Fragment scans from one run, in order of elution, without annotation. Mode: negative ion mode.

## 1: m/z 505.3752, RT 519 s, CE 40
59.013  100, 301.772  6, 301.809  6, 445.353  8

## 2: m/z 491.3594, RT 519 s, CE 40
64.137  73, 69.915  81, 115.097  80, 191.528  76, 223.405  78, 301.783  100

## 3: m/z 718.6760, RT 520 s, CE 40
59.013  100, 301.793  5, 658.648  5

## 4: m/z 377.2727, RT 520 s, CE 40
111.105  46, 301.772  98, 301.808  100, 312.952  49

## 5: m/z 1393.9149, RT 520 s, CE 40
152.995  24, 253.217  81, 254.944  4, 281.249  18, 301.792  5, 801.408  6, 829.441  6, 1393.915  100

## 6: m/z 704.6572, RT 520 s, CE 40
59.013  62, 82.049  50, 116.934  53, 301.799  100, 371.979  56, 555.302  52

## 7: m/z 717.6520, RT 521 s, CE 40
59.013  100, 92.975  65, 257.832  73, 269.981  69, 270.063  70, 446.145  72, 452.919  72, 627.522  82

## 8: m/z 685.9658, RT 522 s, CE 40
78.958  10, 152.995  14, 207.889  4, 253.217  100, 254.221  17, 281.249  48, 282.250  8, 301.786  7, 379.903  5, 389.211  11
498.566  4

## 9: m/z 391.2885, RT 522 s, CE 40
59.013  100

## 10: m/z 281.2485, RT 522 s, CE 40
70.310  1, 281.248  100

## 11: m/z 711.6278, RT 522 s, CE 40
61.987  100

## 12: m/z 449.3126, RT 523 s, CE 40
59.595  70, 62.039  69, 88.033  100, 301.808  76

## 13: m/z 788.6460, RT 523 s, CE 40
96.959  57, 139.006  100, 146.875  6, 152.995  9, 249.245  6, 283.263  17, 301.773  19, 357.820  6, 361.225  6, 396.463  6
419.257  9, 701.502  8

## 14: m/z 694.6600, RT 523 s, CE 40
59.012  53, 237.222  9, 301.763  5, 301.806  11, 349.347  11, 392.389  27, 648.630  100

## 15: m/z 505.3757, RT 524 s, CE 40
59.013  100, 445.354  6

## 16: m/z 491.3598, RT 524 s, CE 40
87.990  41, 96.122  46, 221.057  38, 260.307  43, 301.802  100

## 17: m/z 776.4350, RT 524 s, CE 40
128.117  4, 301.796  18, 451.452  100, 527.693  4, 776.435  38

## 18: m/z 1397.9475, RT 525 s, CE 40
96.968  6, 152.995  58, 253.217  97, 279.233  47, 281.248  30, 389.210  19, 407.221  6, 415.225  10, 417.241  5, 643.434  15
669.451  23, 671.467  25, 697.483  15, 1397.947  100

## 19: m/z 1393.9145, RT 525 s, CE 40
152.995  21, 154.877  4, 253.217  73, 254.945  3, 281.249  18, 801.406  5, 829.443  4, 1393.914  100

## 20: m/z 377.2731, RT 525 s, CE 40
104.064  41, 114.110  48, 138.951  53, 301.789  100

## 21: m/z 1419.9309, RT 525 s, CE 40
152.995  27, 253.217  60, 254.944  7, 279.233  27, 281.249  20, 301.792  2, 801.413  3, 827.434  3, 1419.930  100

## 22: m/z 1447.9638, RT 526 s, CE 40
152.995  68, 253.217  64, 277.221  6, 279.233  50, 281.248  44, 301.803  8, 303.232  7, 305.246  6, 389.210  12, 415.228  9
417.242  8, 439.226  8, 669.455  8, 671.463  14, 693.452  20, 697.482  14, 719.468  18, 721.489  8, 1447.964  100

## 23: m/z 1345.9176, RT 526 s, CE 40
96.968  6, 152.995  55, 227.201  46, 253.217  84, 255.233  4, 281.248  29, 301.769  4, 301.809  4, 363.193  9, 389.212  16
617.421  20, 643.432  12, 645.451  14, 671.468  21, 1345.917  100

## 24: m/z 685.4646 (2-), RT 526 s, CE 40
152.995  14, 227.202  6, 253.217  100, 254.221  6, 279.233  5, 281.249  43, 389.210  16, 417.243  5, 553.343  4

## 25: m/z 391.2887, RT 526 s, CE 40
59.013  100

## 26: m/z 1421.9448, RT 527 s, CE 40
152.995  41, 157.992  3, 158.006  3, 253.217  67, 254.221  10, 279.233  12, 280.235  5, 281.249  25, 282.251  3, 301.766  3
301.805  5, 303.232  4, 389.209  11, 417.241  3, 643.438  4, 671.465  15, 693.453  14, 1421.941  100

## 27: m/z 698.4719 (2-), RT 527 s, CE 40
152.994  24, 253.217  100, 254.221  10, 279.233  49, 281.249  62, 389.209  16, 415.225  7, 506.321  4, 1143.704  4

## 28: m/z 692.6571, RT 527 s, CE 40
59.013  100, 301.784  4, 632.635  5

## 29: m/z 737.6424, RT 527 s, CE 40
61.987  100, 301.806  5, 485.544  4, 699.310  4

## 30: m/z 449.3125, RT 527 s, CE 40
50.243  37, 51.702  41, 106.833  47, 204.374  46, 299.257  44, 301.796  100, 373.013  46

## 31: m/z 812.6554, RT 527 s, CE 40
78.958  19, 268.775  10, 301.773  11, 365.342  81, 393.375  100, 812.652  36

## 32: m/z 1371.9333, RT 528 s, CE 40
96.968  5, 152.995  50, 227.201  9, 253.217  100, 279.233  8, 281.248  28, 389.210  17, 407.220  5, 643.435  25, 671.466  27
1371.931  84

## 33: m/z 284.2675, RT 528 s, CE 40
64.165  5, 93.982  6, 118.151  5, 177.617  5, 284.268  100

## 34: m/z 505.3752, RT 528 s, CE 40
59.013  100, 301.789  6, 445.352  8

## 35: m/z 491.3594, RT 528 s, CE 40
267.736  49, 301.773  100, 301.807  63, 313.859  46, 350.221  42

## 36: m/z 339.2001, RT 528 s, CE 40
145.993  4, 183.011  39, 185.827  6, 263.101  4, 301.780  6, 339.200  100

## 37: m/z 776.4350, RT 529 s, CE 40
301.798  4, 451.452  100, 776.434  38

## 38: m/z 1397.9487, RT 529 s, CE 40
96.968  7, 152.995  54, 253.217  91, 279.233  37, 281.249  32, 389.210  19, 407.220  5, 415.226  9, 417.242  5, 643.435  13
669.451  29, 671.466  28, 697.483  12, 1397.948  100

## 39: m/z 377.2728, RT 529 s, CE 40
61.908  12, 76.939  12, 92.932  11, 148.005  13, 201.989  14, 301.782  100, 311.202  13, 339.109  13

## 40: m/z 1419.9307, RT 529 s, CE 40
152.995  25, 253.217  60, 254.944  5, 279.233  24, 281.248  21, 829.442  3, 1419.931  100

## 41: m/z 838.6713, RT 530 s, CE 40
67.949  18, 78.958  39, 93.992  20, 139.900  20, 301.781  28, 349.736  20, 391.359  86, 393.374  100, 807.395  23, 838.660  27

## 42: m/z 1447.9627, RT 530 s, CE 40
152.995  54, 160.884  3, 234.878  3, 253.217  44, 254.943  4, 279.233  39, 280.237  3, 281.248  32, 287.323  3, 301.795  5
303.233  8, 389.210  9, 415.227  9, 417.243  4, 669.451  6, 671.465  13, 693.452  13, 697.485  8, 719.464  11, 721.471  3
1231.042  3, 1447.961  100

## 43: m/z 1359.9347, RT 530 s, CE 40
131.979  6, 152.995  56, 186.974  7, 227.202  28, 241.217  20, 253.217  73, 267.233  23, 281.248  31, 301.789  8, 343.321  7
423.146  9, 432.421  7, 631.438  11, 671.465  18, 1359.929  100

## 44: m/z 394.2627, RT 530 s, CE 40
59.013  39, 61.987  100, 101.010  26, 125.889  29, 137.974  25, 301.808  93

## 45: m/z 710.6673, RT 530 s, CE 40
59.013  95, 61.987  35, 86.024  23, 88.054  18, 301.782  51, 340.347  23, 392.391  32, 650.650  100, 693.561  23

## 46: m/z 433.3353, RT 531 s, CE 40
59.012  100, 59.890  13, 165.030  14, 192.026  13, 203.957  13, 271.242  12, 301.790  20, 394.307  14

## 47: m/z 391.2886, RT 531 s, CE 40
59.013  100

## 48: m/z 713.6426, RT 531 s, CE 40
61.987  100, 301.779  10

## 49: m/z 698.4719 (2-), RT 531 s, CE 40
103.677  6, 139.115  5, 152.995  25, 253.217  100, 254.221  8, 279.233  56, 281.248  65, 305.249  6, 350.588  5, 389.210  16
415.227  12, 417.245  6, 506.322  7, 567.346  5, 1143.736  7

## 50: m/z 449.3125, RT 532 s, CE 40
56.064  39, 301.097  46, 301.788  100, 369.413  44

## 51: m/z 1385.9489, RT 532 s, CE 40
96.969  4, 152.995  55, 253.217  100, 267.233  45, 281.248  30, 389.211  19, 403.225  5, 407.219  7, 643.439  13, 657.450  24
671.469  27, 685.482  12, 1385.946  95

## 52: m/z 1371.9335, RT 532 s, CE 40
96.968  6, 152.995  49, 227.201  14, 253.217  96, 279.232  11, 281.248  33, 301.792  9, 389.209  19, 407.220  6, 417.239  4
643.437  27, 645.448  5, 669.448  6, 671.468  30, 1371.930  100

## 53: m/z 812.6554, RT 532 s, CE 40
78.958  25, 200.905  9, 301.777  24, 365.343  100, 367.359  15, 393.373  82, 812.660  53

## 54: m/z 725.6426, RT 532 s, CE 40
61.987  100, 301.800  15

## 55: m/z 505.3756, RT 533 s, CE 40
59.013  100, 301.807  6, 445.355  7

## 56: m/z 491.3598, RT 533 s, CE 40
108.007  54, 301.788  100, 301.824  66, 470.212  56

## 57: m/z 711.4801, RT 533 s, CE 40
59.013  44, 61.987  100, 78.958  19, 100.130  12, 152.995  22, 253.218  50, 279.234  43, 281.250  44, 301.795  22, 305.248  17
651.647  67

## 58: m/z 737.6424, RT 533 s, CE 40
61.987  100, 301.764  5, 301.802  7, 412.235  4

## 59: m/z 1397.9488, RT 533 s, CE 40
96.968  7, 152.995  59, 227.201  6, 253.217  92, 279.233  37, 281.248  39, 389.210  18, 407.222  6, 415.225  8, 417.240  7
643.435  13, 669.451  29, 671.467  29, 697.482  12, 1397.948  100

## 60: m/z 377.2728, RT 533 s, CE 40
56.520  31, 58.293  31, 63.294  34, 66.638  31, 183.838  31, 273.165  34, 301.805  100, 364.592  32

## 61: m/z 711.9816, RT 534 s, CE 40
59.013  41, 61.987  100, 78.958  22, 127.160  10, 152.995  21, 253.217  62, 254.221  13, 279.234  27, 281.249  35, 301.766  42
301.809  63, 341.320  12, 435.809  11, 455.717  12, 547.541  12, 651.647  60

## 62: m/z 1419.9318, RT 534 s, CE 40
144.132  3, 152.995  26, 173.787  3, 214.949  3, 227.201  4, 253.217  50, 254.943  4, 279.233  18, 281.249  21, 301.789  4
562.274  3, 829.429  4, 1419.930  100

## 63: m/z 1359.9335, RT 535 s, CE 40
96.968  4, 152.995  51, 227.201  27, 241.218  13, 253.217  59, 255.232  4, 267.233  22, 281.249  28, 301.778  12, 363.193  6
389.209  10, 403.226  5, 417.241  5, 617.422  8, 631.435  17, 645.449  7, 657.454  5, 671.470  17, 673.452  4, 685.478  5
754.573  5, 1359.936  100

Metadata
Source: Homo sapiens; Rickettsia parkeri
MS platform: Thermo Q Exactive HF hybrid Orbitrap
Strain: A549
Time: 4 days
Material: A549 cells
Treatment: Rickettsia parkeri infection
Project: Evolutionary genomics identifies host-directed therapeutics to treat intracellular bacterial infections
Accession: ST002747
